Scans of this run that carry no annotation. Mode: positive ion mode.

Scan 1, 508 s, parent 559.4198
major, above 30% of base peak: m/z 559.415 / 172.135
moderate, 5-30%: m/z 557.386 / 154.124 / 557.471 / 556.467 / 233.082 / 173.136 / 556.416
minor, below 5%: m/z 164.009 / 207.138 / 144.078 / 557.018 / 337.236

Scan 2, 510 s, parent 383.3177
major, above 30% of base peak: m/z 383.317
moderate, 5-30%: m/z 339.225 / 357.240 / 149.136 / 95.087 / 81.071
minor, below 5%: m/z 381.232 / 135.120

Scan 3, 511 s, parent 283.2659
major, above 30% of base peak: m/z 121.102 / 88.077 / 102.091 / 135.119 / 107.087 / 79.055 / 265.145 / 83.082
moderate, 5-30%: m/z 93.068 / 139.113

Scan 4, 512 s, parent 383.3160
major, above 30% of base peak: m/z 383.317
moderate, 5-30%: m/z 339.224 / 357.232
minor, below 5%: m/z 381.230 / 368.395 / 381.198 / 358.238 / 109.102

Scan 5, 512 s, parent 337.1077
major, above 30% of base peak: m/z 337.108
moderate, 5-30%: m/z 335.187

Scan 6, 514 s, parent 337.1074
major, above 30% of base peak: m/z 337.107
moderate, 5-30%: m/z 335.187
minor, below 5%: m/z 335.322

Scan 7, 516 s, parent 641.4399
major, above 30% of base peak: m/z 641.438
moderate, 5-30%: m/z 639.455
minor, below 5%: m/z 638.448 / 638.513 / 305.157 / 337.103 / 447.288 / 117.092 / 571.405 / 389.257 / 233.179 / 412.392 / 386.387 / 222.075

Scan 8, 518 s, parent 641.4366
major, above 30% of base peak: m/z 641.439
moderate, 5-30%: m/z 639.456
minor, below 5%: m/z 638.512 / 222.075 / 638.442 / 505.337 / 639.514 / 305.158 / 563.379 / 386.377 / 624.538 / 447.295 / 625.476 / 621.447

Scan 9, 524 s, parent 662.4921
major, above 30% of base peak: m/z 662.494
moderate, 5-30%: m/z 660.431 / 659.422 / 659.476
minor, below 5%: m/z 660.483 / 524.506 / 659.754 / 337.106 / 660.091 / 660.765 / 386.376 / 525.511 / 659.920 / 597.410

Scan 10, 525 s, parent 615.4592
major, above 30% of base peak: m/z 615.461
moderate, 5-30%: m/z 613.442 / 337.238 / 612.427
minor, below 5%: m/z 386.383 / 317.173 / 612.912 / 612.520 / 335.219 / 612.044 / 261.134 / 613.534 / 337.108 / 612.723

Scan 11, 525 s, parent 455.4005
major, above 30% of base peak: m/z 455.400
moderate, 5-30%: m/z 452.412 / 453.412 / 423.371
minor, below 5%: m/z 453.314 / 452.342 / 452.518 / 441.410 / 383.362 / 400.392 / 424.370

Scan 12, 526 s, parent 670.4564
major, above 30% of base peak: m/z 670.456
minor, below 5%: m/z 667.503 / 668.746 / 668.510 / 505.332 / 447.293 / 117.091 / 175.134 / 667.404 / 668.422 / 279.233 / 386.382 / 389.253 / 526.513

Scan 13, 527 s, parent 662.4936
major, above 30% of base peak: m/z 662.493
moderate, 5-30%: m/z 524.503
minor, below 5%: m/z 660.425 / 659.475 / 659.427 / 660.490 / 660.086 / 386.378 / 525.509 / 117.091 / 660.749 / 389.252 / 447.289 / 312.292

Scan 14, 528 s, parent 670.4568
major, above 30% of base peak: m/z 670.455
minor, below 5%: m/z 667.507 / 668.754 / 668.506 / 389.250 / 668.449 / 117.091 / 447.293 / 175.133 / 505.339 / 525.502 / 331.210 / 386.378 / 287.133

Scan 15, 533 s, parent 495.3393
major, above 30% of base peak: m/z 495.341
moderate, 5-30%: m/z 459.325 / 493.421 / 492.415
minor, below 5%: m/z 474.409 / 477.419 / 478.422 / 493.379 / 475.354 / 386.377 / 492.373 / 90.975 / 436.400 / 493.325

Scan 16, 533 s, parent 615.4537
major, above 30% of base peak: m/z 615.457
moderate, 5-30%: m/z 613.451 / 337.234 / 612.421
minor, below 5%: m/z 261.129 / 338.238 / 386.378 / 335.216 / 612.920 / 612.517 / 597.440 / 317.216 / 595.412 / 353.198

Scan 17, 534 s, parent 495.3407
major, above 30% of base peak: m/z 495.339
moderate, 5-30%: m/z 459.323 / 477.419 / 493.417 / 474.407 / 492.414
minor, below 5%: m/z 478.427 / 475.407 / 158.963 / 386.385 / 90.976 / 493.347 / 493.467 / 459.278

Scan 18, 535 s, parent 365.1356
major, above 30% of base peak: m/z 365.135
moderate, 5-30%: m/z 90.976 / 243.097
minor, below 5%: m/z 300.886 / 363.217 / 158.965

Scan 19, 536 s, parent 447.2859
major, above 30% of base peak: m/z 447.286
moderate, 5-30%: m/z 188.044 / 445.229 / 189.051 / 444.339
minor, below 5%: m/z 445.318 / 389.164 / 179.069 / 165.088 / 243.098 / 445.372 / 315.103 / 177.030

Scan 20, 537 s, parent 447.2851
major, above 30% of base peak: m/z 447.286
moderate, 5-30%: m/z 188.044 / 444.335 / 445.234 / 445.306 / 165.090 / 389.169 / 179.072 / 315.095
minor, below 5%: m/z 158.098 / 189.049

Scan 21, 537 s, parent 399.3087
major, above 30% of base peak: m/z 399.307
moderate, 5-30%: m/z 95.084 / 149.134 / 385.379 / 163.147 / 121.102 / 383.331 / 137.133 / 135.116 / 107.086 / 123.118
minor, below 5%: m/z 203.179 / 371.360 / 397.327

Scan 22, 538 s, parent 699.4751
major, above 30% of base peak: m/z 699.475
minor, below 5%: m/z 697.459 / 696.458 / 697.967 / 696.514 / 696.096 / 311.296 / 337.105 / 696.954 / 617.451 / 674.087 / 349.178 / 447.292 / 389.248

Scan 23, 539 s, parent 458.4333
major, above 30% of base peak: m/z 458.433
moderate, 5-30%: m/z 455.433 / 411.365 / 455.400 / 456.349 / 456.392 / 455.342 / 137.129 / 439.351 / 456.434 / 135.115 / 147.113 / 221.150

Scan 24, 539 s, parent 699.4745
major, above 30% of base peak: m/z 699.473
minor, below 5%: m/z 697.466 / 696.550 / 696.448 / 697.544 / 617.462 / 563.373 / 505.328 / 664.436 / 117.089 / 389.248 / 447.296 / 349.184 / 664.933

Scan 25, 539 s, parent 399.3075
major, above 30% of base peak: m/z 399.307
moderate, 5-30%: m/z 149.133 / 135.115 / 163.147 / 109.101 / 95.084
minor, below 5%: m/z 161.133 / 329.240 / 151.147 / 371.365 / 147.115 / 217.192 / 81.070 / 121.103

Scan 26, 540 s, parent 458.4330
major, above 30% of base peak: m/z 458.436 / 455.344
moderate, 5-30%: m/z 455.400 / 456.427 / 123.117 / 423.400

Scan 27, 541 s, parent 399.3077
major, above 30% of base peak: m/z 399.307
moderate, 5-30%: m/z 95.085 / 149.129 / 109.100 / 135.116
minor, below 5%: m/z 329.242 / 123.113 / 163.147 / 379.309 / 385.378 / 107.085 / 111.117

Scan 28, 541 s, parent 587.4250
major, above 30% of base peak: m/z 587.425 / 585.414
moderate, 5-30%: m/z 365.264 / 584.445
minor, below 5%: m/z 172.131 / 571.436 / 301.153 / 569.421 / 363.249 / 386.380 / 585.706 / 333.162 / 200.168 / 159.113

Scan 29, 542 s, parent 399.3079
major, above 30% of base peak: m/z 399.306
moderate, 5-30%: m/z 109.098 / 95.085
minor, below 5%: m/z 149.133 / 203.180 / 135.112 / 83.086 / 385.387 / 123.115 / 329.244 / 151.150 / 93.067 / 81.070 / 107.085

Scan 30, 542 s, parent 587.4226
major, above 30% of base peak: m/z 587.424
moderate, 5-30%: m/z 585.411 / 301.156 / 584.495 / 333.164 / 172.130
minor, below 5%: m/z 584.438 / 365.265 / 585.698 / 584.395 / 386.375 / 302.156 / 154.125 / 299.137

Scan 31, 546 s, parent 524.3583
major, above 30% of base peak: m/z 524.358
moderate, 5-30%: m/z 522.457
minor, below 5%: m/z 521.437 / 522.434 / 521.386 / 140.106 / 507.442 / 506.434 / 522.381 / 509.403

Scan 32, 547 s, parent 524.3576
major, above 30% of base peak: m/z 524.357
moderate, 5-30%: m/z 521.376 / 522.437
minor, below 5%: m/z 521.438 / 522.388 / 506.429 / 522.596 / 140.107 / 173.079 / 398.368 / 386.376 / 173.149 / 209.113 / 493.440

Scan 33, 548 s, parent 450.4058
major, above 30% of base peak: m/z 450.407
moderate, 5-30%: m/z 448.390 / 447.319 / 187.035
minor, below 5%: m/z 448.329 / 188.041

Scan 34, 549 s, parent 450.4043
major, above 30% of base peak: m/z 450.405
moderate, 5-30%: m/z 448.389
minor, below 5%: m/z 187.036 / 447.323 / 448.320 / 447.293 / 448.288 / 188.039

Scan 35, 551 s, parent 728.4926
major, above 30% of base peak: m/z 728.491 / 725.826
moderate, 5-30%: m/z 725.490 / 726.161 / 726.493
minor, below 5%: m/z 726.829 / 724.957

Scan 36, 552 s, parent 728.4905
major, above 30% of base peak: m/z 728.490
moderate, 5-30%: m/z 725.824 / 725.488 / 726.159 / 726.489
minor, below 5%: m/z 726.828 / 724.964 / 389.245

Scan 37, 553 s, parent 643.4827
major, above 30% of base peak: m/z 643.482 / 641.405 / 641.462
moderate, 5-30%: m/z 640.410 / 640.075 / 640.452 / 640.743 / 414.402 / 641.725
minor, below 5%: m/z 263.160 / 400.386 / 641.075 / 364.253 / 640.603

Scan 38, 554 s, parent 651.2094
major, above 30% of base peak: m/z 337.101
moderate, 5-30%: m/z 338.104 / 649.417 / 649.318 / 648.733
minor, below 5%: m/z 649.071

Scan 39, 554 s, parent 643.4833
major, above 30% of base peak: m/z 643.483 / 641.467
moderate, 5-30%: m/z 641.407 / 640.411 / 640.078 / 640.456 / 640.732 / 414.402
minor, below 5%: m/z 625.468 / 641.726 / 641.080 / 347.248 / 400.388 / 336.229

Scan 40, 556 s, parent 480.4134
major, above 30% of base peak: m/z 462.403 / 480.414 / 463.406
moderate, 5-30%: m/z 464.412

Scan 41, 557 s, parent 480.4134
major, above 30% of base peak: m/z 462.403 / 480.414 / 463.407
moderate, 5-30%: m/z 464.410

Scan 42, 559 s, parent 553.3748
major, above 30% of base peak: m/z 553.375
minor, below 5%: m/z 550.455 / 551.441 / 551.374 / 173.152 / 550.614 / 551.622 / 551.330 / 484.407 / 532.447 / 550.370 / 495.302 / 170.156 / 494.423

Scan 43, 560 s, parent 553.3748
major, above 30% of base peak: m/z 553.375
minor, below 5%: m/z 550.455 / 551.450 / 484.407 / 550.626 / 170.153 / 551.386 / 551.330 / 539.448 / 173.150 / 533.435 / 551.633

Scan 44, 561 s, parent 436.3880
major, above 30% of base peak: m/z 436.386
minor, below 5%: m/z 434.370 / 184.887 / 151.072 / 366.130

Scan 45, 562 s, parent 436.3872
major, above 30% of base peak: m/z 436.387
moderate, 5-30%: m/z 434.371
minor, below 5%: m/z 184.887

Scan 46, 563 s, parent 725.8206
major, above 30% of base peak: m/z 725.821
moderate, 5-30%: m/z 723.380
minor, below 5%: m/z 722.791 / 723.125 / 723.468 / 722.453 / 467.302 / 438.286 / 723.802 / 679.452 / 409.262 / 447.278 / 525.347 / 337.099

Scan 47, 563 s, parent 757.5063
major, above 30% of base peak: m/z 757.506
minor, below 5%: m/z 755.560 / 505.327 / 389.246 / 447.285 / 755.496 / 186.121 / 445.224 / 337.100 / 621.408 / 754.531 / 753.793 / 563.365 / 117.089

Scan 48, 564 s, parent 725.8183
major, above 30% of base peak: m/z 725.819
minor, below 5%: m/z 723.470 / 722.791 / 722.457 / 723.379 / 723.124 / 496.321 / 679.447 / 409.261 / 467.303 / 621.406 / 438.283 / 389.245 / 554.360

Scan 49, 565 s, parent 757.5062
major, above 30% of base peak: m/z 757.505
minor, below 5%: m/z 755.553 / 505.326 / 447.285 / 621.407 / 563.367 / 117.089 / 737.478 / 175.130 / 389.244 / 157.101 / 679.445 / 754.475 / 186.121

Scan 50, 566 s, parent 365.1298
major, above 30% of base peak: m/z 365.130
moderate, 5-30%: m/z 90.974 / 158.962
minor, below 5%: m/z 363.209 / 105.033 / 226.948 / 363.374 / 300.883 / 243.094

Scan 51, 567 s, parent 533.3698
major, above 30% of base peak: m/z 533.372
moderate, 5-30%: m/z 531.375
minor, below 5%: m/z 530.415 / 249.107 / 158.961 / 279.154 / 520.437 / 226.948

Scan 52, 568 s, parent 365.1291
major, above 30% of base peak: m/z 365.129
moderate, 5-30%: m/z 90.976 / 158.962 / 243.094
minor, below 5%: m/z 226.946 / 163.073 / 363.201 / 184.881

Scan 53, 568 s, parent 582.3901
major, above 30% of base peak: m/z 582.392
minor, below 5%: m/z 580.449 / 579.482 / 579.396 / 579.441 / 267.155 / 308.901 / 240.915 / 386.370 / 155.103

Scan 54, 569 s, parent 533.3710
major, above 30% of base peak: m/z 533.370 / 531.372
minor, below 5%: m/z 531.484 / 275.119 / 158.964 / 530.430 / 490.431 / 401.296 / 530.356 / 519.460 / 90.976 / 249.103 / 116.068 / 226.943

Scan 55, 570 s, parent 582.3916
major, above 30% of base peak: m/z 582.392
minor, below 5%: m/z 579.473 / 580.393 / 580.433 / 579.388 / 580.495 / 240.914 / 386.367 / 173.148 / 337.095 / 267.150 / 330.879

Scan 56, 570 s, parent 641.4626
major, above 30% of base peak: m/z 641.462 / 639.412 / 639.748
moderate, 5-30%: m/z 347.248 / 321.235 / 638.438 / 638.722 / 639.053 / 638.527 / 361.227 / 341.199
minor, below 5%: m/z 359.215 / 625.465 / 363.244

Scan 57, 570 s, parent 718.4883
major, above 30% of base peak: m/z 716.772 / 715.520 / 438.279 / 716.518 / 337.096 / 574.501 / 672.485 / 715.444
moderate, 5-30%: m/z 716.452 / 467.304 / 496.319 / 693.772 / 438.784 / 447.282

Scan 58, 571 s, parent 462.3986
major, above 30% of base peak: m/z 462.399
moderate, 5-30%: m/z 460.347 / 459.327

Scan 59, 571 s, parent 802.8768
major, above 30% of base peak: m/z 802.874
moderate, 5-30%: m/z 801.175 / 800.518 / 799.570 / 800.561 / 801.028 / 799.521 / 736.518 / 800.169 / 800.836 / 737.509 / 501.337 / 409.260
minor, below 5%: m/z 117.089

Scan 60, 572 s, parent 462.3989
major, above 30% of base peak: m/z 462.400
moderate, 5-30%: m/z 460.382 / 459.334 / 460.353
minor, below 5%: m/z 443.354 / 460.308 / 444.359

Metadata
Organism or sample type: Homo sapiens
Mass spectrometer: impact
Preparation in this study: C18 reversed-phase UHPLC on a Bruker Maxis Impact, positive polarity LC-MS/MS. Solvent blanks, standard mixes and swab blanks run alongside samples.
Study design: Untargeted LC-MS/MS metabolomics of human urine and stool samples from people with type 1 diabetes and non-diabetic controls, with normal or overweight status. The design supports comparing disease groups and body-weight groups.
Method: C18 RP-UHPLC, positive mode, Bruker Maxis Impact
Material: Urine
Study: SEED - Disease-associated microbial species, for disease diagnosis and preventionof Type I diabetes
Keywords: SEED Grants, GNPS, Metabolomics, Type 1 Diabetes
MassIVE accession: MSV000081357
